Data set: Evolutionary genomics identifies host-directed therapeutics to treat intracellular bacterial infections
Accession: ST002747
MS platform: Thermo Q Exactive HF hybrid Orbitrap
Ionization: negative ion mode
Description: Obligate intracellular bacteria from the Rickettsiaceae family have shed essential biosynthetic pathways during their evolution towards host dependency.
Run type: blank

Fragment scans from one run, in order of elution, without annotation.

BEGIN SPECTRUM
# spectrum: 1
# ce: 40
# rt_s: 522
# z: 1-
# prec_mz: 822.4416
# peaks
59.013   100, 61.987   34, 301.775   4, 409.498   3, 246.975   3
95.895   2
END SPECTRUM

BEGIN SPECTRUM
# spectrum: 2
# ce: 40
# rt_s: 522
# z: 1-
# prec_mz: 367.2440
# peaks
301.786   100, 124.794   70, 95.900   68, 51.843   67, 101.431   66
END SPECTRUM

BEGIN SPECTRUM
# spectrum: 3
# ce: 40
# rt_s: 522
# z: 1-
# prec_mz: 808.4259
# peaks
301.786   100, 184.015   37, 137.839   37, 745.407   34, 118.005   34
61.937   33, 154.160   32
END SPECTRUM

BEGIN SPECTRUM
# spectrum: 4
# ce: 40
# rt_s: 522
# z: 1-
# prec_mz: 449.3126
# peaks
301.803   100, 138.810   98, 418.300   91, 77.425   89, 114.592   89
371.888   83
END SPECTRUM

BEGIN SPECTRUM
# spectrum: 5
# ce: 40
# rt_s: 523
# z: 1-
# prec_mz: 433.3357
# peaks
59.013   100, 301.781   30, 132.774   26, 50.245   24, 223.630   22
55.661   22, 67.278   21, 66.837   21, 59.770   20
END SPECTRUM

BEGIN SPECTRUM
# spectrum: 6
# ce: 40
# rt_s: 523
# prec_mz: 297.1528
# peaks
297.153   100, 183.012   30, 269.258   6, 131.888   5, 272.126   5
END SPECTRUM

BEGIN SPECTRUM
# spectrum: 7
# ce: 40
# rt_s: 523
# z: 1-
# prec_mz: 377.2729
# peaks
301.788   100, 190.039   34, 87.118   31, 93.581   31, 96.152   27
END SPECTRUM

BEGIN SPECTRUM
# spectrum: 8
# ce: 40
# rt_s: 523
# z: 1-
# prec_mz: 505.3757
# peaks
59.013   100, 301.795   14, 445.352   8, 107.010   6, 390.194   5
75.024   5, 128.945   5
END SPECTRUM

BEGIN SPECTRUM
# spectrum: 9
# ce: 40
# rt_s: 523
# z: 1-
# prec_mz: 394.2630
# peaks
61.987   100, 301.810   43, 59.013   30, 301.769   28, 294.313   17
69.881   15
END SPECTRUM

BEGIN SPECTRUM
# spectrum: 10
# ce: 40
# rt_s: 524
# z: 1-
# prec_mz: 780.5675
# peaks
61.987   100, 715.511   8, 273.875   8, 119.013   7, 130.879   7
301.814   7
END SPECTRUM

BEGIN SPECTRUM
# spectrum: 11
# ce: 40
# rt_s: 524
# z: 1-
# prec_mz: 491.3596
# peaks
301.779   100, 390.667   47, 450.210   46, 137.068   45
END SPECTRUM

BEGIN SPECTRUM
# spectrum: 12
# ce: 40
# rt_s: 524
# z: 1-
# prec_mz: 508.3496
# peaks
61.987   100, 301.788   75, 125.053   19, 65.076   17, 162.901   15
115.919   15
END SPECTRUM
